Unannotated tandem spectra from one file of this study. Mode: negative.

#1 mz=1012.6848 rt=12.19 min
80.935(5537) / 90.876(4504) / 96.970(9999) / 281.249(7406) / 309.930(4831) / 311.896(5429)
455.085(4899) / 542.048(5976) / 682.721(5458) / 757.038(5327)

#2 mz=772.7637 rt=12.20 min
54.983(654) / 87.904(926) / 96.970(6562) / 124.033(781) / 176.936(1954) / 194.946(1767)
216.929(968) / 246.243(961) / 424.797(5497) / 442.808(9999) / 460.818(7240) / 474.664(900)
478.828(5654) / 522.775(1932) / 527.693(1165) / 540.786(1090) / 558.792(1662) / 576.810(1528)
636.377(1044) / 654.637(1172) / 727.933(926)

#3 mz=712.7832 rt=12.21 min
50.962(942) / 56.042(1036) / 59.952(889) / 78.959(1304) / 90.875(1176) / 94.900(1231)
94.918(996) / 96.970(9999) / 143.122(1113) / 176.936(2773) / 194.946(5126) / 220.267(1290)
492.154(1514)

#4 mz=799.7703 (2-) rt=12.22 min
112.876(931) / 127.649(906) / 134.208(1001) / 156.865(1031) / 166.754(1008) / 176.936(3540)
184.673(1363) / 194.946(9999) / 199.245(1396) / 263.514(1339) / 390.479(1431) / 546.006(1918)
718.745(7734) / 816.727(7172) / 1070.297(1725) / 1238.779(2001) / 1580.423(1929)

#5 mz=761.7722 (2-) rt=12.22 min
146.147(1208) / 172.486(1445) / 176.936(6181) / 194.947(9999) / 240.182(1626) / 246.077(1326)
314.347(1622) / 348.654(1543) / 502.123(1418) / 722.716(2531) / 740.737(2204) / 820.707(1753)
838.706(6562)

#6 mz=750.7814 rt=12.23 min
55.931(457) / 63.922(424) / 67.010(404) / 70.059(459) / 70.984(468) / 78.959(732)
87.898(533) / 96.970(4216) / 176.936(2619) / 194.947(4094) / 198.917(861) / 216.928(2368)
318.878(1267) / 340.854(643) / 402.815(1188) / 420.825(5678) / 438.835(4016) / 456.847(9999)
550.537(558) / 634.576(616)

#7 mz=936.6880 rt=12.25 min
96.970(9999) / 118.098(4775) / 135.169(4711) / 186.902(5937) / 342.715(5468) / 543.254(5839)
668.690(6567)

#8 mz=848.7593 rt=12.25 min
60.937(1730) / 96.970(6977) / 176.936(3708) / 194.947(3281) / 216.928(2469) / 420.823(3852)
438.835(3925) / 451.426(1966) / 456.848(9999) / 541.055(2025) / 543.989(1955)

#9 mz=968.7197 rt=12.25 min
90.915(1717) / 96.969(2683) / 142.118(2120) / 174.823(2477) / 176.936(4585) / 194.947(4770)
220.104(2450) / 576.807(9999) / 875.266(2993)

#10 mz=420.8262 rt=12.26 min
80.965(9999) / 92.063(1653) / 130.002(1689) / 173.894(2021) / 173.909(1615) / 228.164(1650)
300.866(1880) / 328.924(1604) / 344.705(1797) / 384.139(1759)

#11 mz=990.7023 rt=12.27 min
95.858(2048) / 96.970(3054) / 300.374(1894) / 544.755(2442) / 598.785(9999)

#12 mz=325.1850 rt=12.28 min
126.952(66) / 183.012(182) / 325.185(9999)

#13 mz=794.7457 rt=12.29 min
90.900(1986) / 96.970(9999) / 131.177(1753) / 136.083(1733) / 216.929(2417) / 260.233(1935)
306.272(1900) / 317.172(2510) / 464.789(7104) / 496.874(2225) / 526.747(4772) / 544.752(8983)
562.766(8241) / 580.778(8461)

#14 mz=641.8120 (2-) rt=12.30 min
96.970(7465) / 100.793(719) / 104.138(691) / 108.873(888) / 141.821(643) / 141.867(768)
145.000(668) / 158.925(753) / 176.936(5839) / 194.946(9999) / 216.929(779) / 266.178(727)
541.768(792) / 544.754(3293) / 562.765(3542) / 580.778(3230) / 598.791(5268) / 696.765(5248)
1209.512(855)

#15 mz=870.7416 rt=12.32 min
96.970(9999) / 113.910(1738) / 132.118(2018) / 176.936(2129) / 194.947(2549) / 378.272(1903)
442.805(7514) / 460.820(7890) / 478.830(4128) / 491.289(1875) / 576.803(7153)

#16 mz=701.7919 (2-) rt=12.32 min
96.970(8114) / 122.599(926) / 164.118(987) / 176.936(6674) / 194.947(9999) / 216.930(1416)
321.722(956) / 330.724(907) / 347.336(1129) / 410.003(1141) / 566.732(1330) / 584.749(1444)
602.758(2004) / 620.772(1092) / 718.750(7577) / 816.733(1465) / 1295.884(1232)

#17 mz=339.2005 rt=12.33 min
57.926(234) / 78.958(262) / 87.914(294) / 93.964(282) / 96.970(532) / 198.919(322)
218.933(323) / 297.088(296) / 339.201(9999)

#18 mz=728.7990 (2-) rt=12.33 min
113.318(1050) / 143.460(1045) / 157.789(1125) / 176.936(1881) / 191.058(1185) / 194.173(1149)
194.947(5834) / 216.928(1142) / 243.454(1160) / 250.906(1077) / 318.879(1817) / 336.887(9999)
434.865(4897) / 788.641(1163) / 974.192(1230) / 1036.407(1544)

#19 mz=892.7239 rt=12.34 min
65.072(2012) / 82.021(1986) / 96.969(9999) / 108.987(1705) / 176.936(2096) / 194.948(2118)
198.919(2278) / 252.837(2126) / 302.724(1814) / 432.720(1911) / 526.749(2610) / 528.364(2342)
544.758(9154) / 562.768(2910) / 580.776(3418) / 598.790(8241)

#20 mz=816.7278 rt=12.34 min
87.082(4921) / 96.969(9999) / 168.102(4392) / 304.137(6108) / 484.742(5605) / 566.741(9433)
584.752(7421) / 789.206(5756)

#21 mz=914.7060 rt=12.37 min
96.970(9999) / 135.165(2383) / 379.357(2439) / 566.736(4648) / 580.096(2700) / 581.566(2262)
590.891(2641) / 620.770(3112)

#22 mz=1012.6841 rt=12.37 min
96.970(8832) / 107.915(7309) / 132.010(8998) / 478.733(9999) / 631.281(9272) / 671.373(9350)
838.723(8822) / 902.038(9965)

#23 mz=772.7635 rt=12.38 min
78.959(1041) / 91.085(983) / 96.970(6513) / 176.936(3842) / 194.947(1706) / 198.918(994)
229.168(785) / 278.942(972) / 300.866(1081) / 316.348(770) / 424.797(5029) / 442.809(9999)
460.818(8568) / 478.831(6357) / 522.778(1615) / 576.806(1241) / 580.642(1136) / 713.162(989)
768.791(883)

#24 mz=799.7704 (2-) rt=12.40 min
120.624(807) / 155.464(1130) / 176.936(3391) / 194.947(9999) / 204.478(1069) / 335.206(1540)
620.771(2436) / 718.755(3171) / 816.727(6982) / 927.336(2163) / 953.003(2237) / 954.754(1651)
992.552(2162) / 1286.532(1853) / 1325.257(1850) / 1466.098(1822)

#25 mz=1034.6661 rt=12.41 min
75.754(3379) / 91.325(9999) / 96.969(5532) / 128.689(3645) / 131.797(3601) / 146.239(3366)
237.472(3925) / 668.699(7695)

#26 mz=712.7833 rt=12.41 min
52.929(844) / 78.959(1206) / 96.970(9999) / 100.110(975) / 176.936(4353) / 194.946(4204)
232.073(1171) / 315.327(1267) / 436.806(1225)

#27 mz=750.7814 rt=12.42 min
96.969(6157) / 176.936(2444) / 192.155(678) / 194.947(4040) / 198.918(900) / 216.929(3144)
318.878(1294) / 340.858(873) / 358.868(925) / 402.815(1252) / 420.825(6039) / 438.837(3508)
456.846(9999)

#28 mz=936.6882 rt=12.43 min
96.969(5995) / 176.935(5458) / 261.982(4790) / 540.181(4829) / 650.686(5419) / 686.693(9999)
704.715(9228) / 722.701(5449)

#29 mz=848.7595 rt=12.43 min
96.970(7680) / 176.936(2580) / 194.947(3408) / 209.843(1571) / 408.504(1700) / 420.822(2218)
438.835(3220) / 456.845(9999) / 760.067(1810)

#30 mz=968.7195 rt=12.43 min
74.925(4628) / 83.876(4648) / 96.970(9999) / 127.139(4189) / 176.937(9135) / 194.947(7597)
460.817(5273) / 478.823(6259) / 576.809(9511) / 676.828(5502)

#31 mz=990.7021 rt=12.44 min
78.959(2802) / 96.969(4926) / 176.936(3498) / 194.946(4089) / 580.771(4182) / 598.781(9999)

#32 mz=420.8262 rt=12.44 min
78.958(5097) / 80.965(9999) / 82.063(5927) / 87.902(5507) / 96.075(4809) / 197.781(5605)
240.853(5629) / 280.736(5097) / 308.860(5517) / 405.021(5414)

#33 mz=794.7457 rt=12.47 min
78.959(1913) / 96.970(8378) / 115.044(1976) / 176.936(3015) / 186.226(2212) / 216.929(2151)
314.732(1947) / 367.971(2544) / 464.790(3930) / 526.743(4682) / 544.757(9999) / 562.764(3894)
580.778(3986) / 627.489(2143) / 643.998(2406)

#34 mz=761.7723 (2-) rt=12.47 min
176.937(9062) / 194.947(9999) / 198.918(2084) / 246.579(1673) / 299.300(1957) / 623.072(1991)
686.700(2412) / 722.724(2250) / 740.733(3518) / 838.705(3298)

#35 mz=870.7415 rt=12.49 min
96.970(3449) / 176.935(3156) / 194.948(8193) / 279.051(2064) / 337.766(2152) / 424.796(2186)
442.807(6689) / 460.818(4204) / 478.828(2522) / 576.804(9999)

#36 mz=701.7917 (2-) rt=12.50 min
96.970(8617) / 107.589(1022) / 134.863(1042) / 176.936(5971) / 194.947(9999) / 216.929(2109)
272.081(955) / 292.923(1153) / 314.908(1112) / 334.007(1125) / 354.051(1105) / 383.389(1271)
544.754(1808) / 584.746(1772) / 602.757(2121) / 620.771(1437) / 718.752(7070) / 720.718(1012)
816.731(1385) / 846.866(1142)

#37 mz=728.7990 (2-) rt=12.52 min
123.672(687) / 157.132(823) / 176.936(1127) / 194.947(3298) / 318.877(1400) / 336.888(9999)
434.863(2800) / 461.070(871) / 576.805(1555) / 690.331(747) / 1133.547(1014)

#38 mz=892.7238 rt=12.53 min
78.959(1369) / 96.970(7953) / 132.024(1517) / 176.936(1869) / 184.150(1438) / 417.449(1611)
526.743(2568) / 544.753(3603) / 562.767(3330) / 580.777(2636) / 598.790(9999) / 760.392(2187)

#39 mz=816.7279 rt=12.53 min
96.970(9999) / 183.992(3095) / 232.095(2883) / 584.743(3349) / 602.765(4521)

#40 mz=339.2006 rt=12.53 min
74.957(235) / 78.959(281) / 96.970(321) / 198.917(334) / 302.870(262) / 339.200(9999)

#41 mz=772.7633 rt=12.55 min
78.958(1090) / 96.969(5795) / 102.033(759) / 176.936(1810) / 194.946(1794) / 216.929(1072)
340.856(856) / 402.813(880) / 424.798(4440) / 442.808(9999) / 460.819(8437) / 478.829(7431)
522.776(1568) / 558.789(1082) / 562.932(999) / 576.807(1154) / 652.660(931) / 755.714(1053)

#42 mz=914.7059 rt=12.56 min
96.970(9999) / 233.001(5395) / 419.683(5043) / 455.047(5512) / 566.738(9262)

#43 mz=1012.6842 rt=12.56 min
96.969(7011) / 176.935(5375) / 229.280(4868) / 231.192(4865) / 369.855(5800) / 434.950(5634)
437.160(4697) / 516.447(5058) / 718.750(9999) / 753.458(5776) / 952.082(5341)

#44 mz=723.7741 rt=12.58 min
96.970(9999) / 176.936(3047) / 194.947(1634) / 199.813(1631) / 251.183(1391) / 295.214(1626)
452.233(1499) / 574.883(1520)

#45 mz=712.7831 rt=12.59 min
72.895(1468) / 73.988(1140) / 75.910(1321) / 96.969(9999) / 125.047(1082) / 176.936(2795)
194.947(5429) / 216.928(1369) / 242.291(1113) / 277.039(1175) / 359.049(1311)

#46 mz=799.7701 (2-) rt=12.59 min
176.936(3254) / 194.946(9999) / 216.928(1326) / 220.392(1219) / 311.371(1280) / 314.897(1173)
341.052(1302) / 369.523(1665) / 377.933(1384) / 534.628(1294) / 702.885(1492) / 718.748(6928)
720.075(1517) / 796.490(1614) / 816.723(5292) / 845.614(1609) / 885.957(1582) / 1052.262(1671)
1115.364(1960)

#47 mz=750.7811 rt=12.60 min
96.970(4221) / 103.102(535) / 167.987(561) / 176.936(919) / 194.947(3923) / 198.919(547)
216.929(2976) / 318.878(979) / 336.887(929) / 402.815(732) / 420.828(4433) / 438.836(4397)
456.849(9999)

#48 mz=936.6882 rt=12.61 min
96.970(9491) / 139.128(6752) / 668.686(8368) / 686.703(9999) / 897.443(8027)

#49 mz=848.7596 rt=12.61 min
96.970(3601) / 106.932(1379) / 176.936(3261) / 194.947(3972) / 196.777(1792) / 240.190(1465)
420.825(2049) / 438.838(3547) / 456.847(9999) / 592.610(1953)

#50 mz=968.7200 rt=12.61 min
72.910(1721) / 78.959(2212) / 96.970(2411) / 109.019(1510) / 115.945(1644) / 176.936(2644)
311.141(1876) / 460.819(3484) / 478.827(7758) / 576.806(9999) / 746.069(2020)

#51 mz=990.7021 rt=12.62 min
96.970(9486) / 176.936(4621) / 528.054(4545) / 544.756(8319) / 598.791(9999) / 654.696(4729)
670.380(4680) / 679.006(5107) / 823.259(5654)

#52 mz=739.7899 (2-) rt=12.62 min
119.789(1180) / 122.379(1297) / 148.277(1105) / 155.688(1394) / 176.936(5292) / 194.947(9999)
476.634(1489) / 544.219(1279) / 576.802(1861) / 598.788(2676) / 696.768(6093) / 762.407(1526)
1134.650(1418)

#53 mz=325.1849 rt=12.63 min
183.011(170) / 223.076(81) / 325.185(9999)

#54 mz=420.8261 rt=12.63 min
68.697(2008) / 72.162(2206) / 76.835(2329) / 80.965(9999) / 127.670(2369) / 127.889(2386)

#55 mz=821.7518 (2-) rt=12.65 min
139.865(1032) / 143.326(1080) / 143.374(1323) / 145.956(1080) / 153.099(1100) / 154.575(973)
176.936(2612) / 194.947(9999) / 271.422(1427) / 285.756(1352) / 327.784(2322) / 396.695(1651)
529.494(1656) / 842.674(2466) / 860.688(6489) / 958.674(3369) / 970.251(2165) / 1309.977(2080)

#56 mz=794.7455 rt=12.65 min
78.959(3274) / 91.001(2851) / 96.970(5351) / 197.767(2744) / 216.928(2551) / 325.776(2668)
464.792(4492) / 482.802(2915) / 526.743(9999) / 544.757(9555) / 562.767(8476) / 580.776(5224)
774.880(3020)

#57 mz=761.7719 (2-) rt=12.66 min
106.062(1130) / 140.687(1346) / 176.936(6625) / 194.947(9999) / 256.752(1357) / 284.408(1349)
317.360(1540) / 350.880(1449) / 558.287(1413) / 614.743(1451) / 617.760(1560) / 686.699(2068)
704.712(2287) / 722.733(2357) / 740.732(3132) / 838.709(6064) / 855.469(1470)

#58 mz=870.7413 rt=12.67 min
96.970(7680) / 194.947(8925) / 273.062(1554) / 442.808(8876) / 460.818(9999) / 478.829(3798)
536.339(2267) / 558.222(2164) / 576.805(3286) / 595.326(2048) / 749.630(2174)

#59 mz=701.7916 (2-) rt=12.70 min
96.970(7065) / 108.116(1009) / 137.560(1145) / 176.936(6127) / 194.947(9999) / 216.928(2109)
336.891(1116) / 408.073(1199) / 543.121(1161) / 584.745(2131) / 620.777(1470) / 664.718(1383)
682.724(1566) / 718.748(9599) / 785.202(1366) / 816.732(2285) / 1200.989(1310) / 1207.566(1222)

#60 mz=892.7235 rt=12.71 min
91.003(2939) / 96.969(3659) / 108.922(2524) / 140.817(2439) / 176.936(3825) / 194.947(3105)
197.776(2112) / 267.728(2510) / 412.114(2451) / 544.759(5082) / 562.773(3576) / 571.923(2539)
580.779(4577) / 598.786(9999)

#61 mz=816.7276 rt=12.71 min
84.914(4436) / 96.969(9999) / 103.931(4030) / 176.938(5341) / 273.865(4443) / 566.740(6313)
584.745(7216) / 748.729(4973)

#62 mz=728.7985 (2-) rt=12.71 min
123.447(1182) / 154.695(1163) / 176.936(1963) / 194.947(7040) / 197.349(1269) / 267.957(1454)
268.197(1211) / 318.878(2968) / 336.888(9999) / 349.090(1266) / 434.863(6000) / 495.606(1488)
576.808(4619) / 674.786(1384) / 1005.950(1599)

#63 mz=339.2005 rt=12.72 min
62.930(221) / 96.970(352) / 200.923(309) / 261.187(294) / 339.200(9999)

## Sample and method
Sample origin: Homo sapiens
Acquired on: Thermo Q Exactive Orbitrap
Material: LNCaP AI cells
Method: negative polarity, reversed-phase C18
Extract: butanol-methanol (1:1)
Strain: LNCaP AI
Sample: chromatography: Reversed phase; Acquity CSH C18 (100 x 2.1mm, 1.7um)
Study: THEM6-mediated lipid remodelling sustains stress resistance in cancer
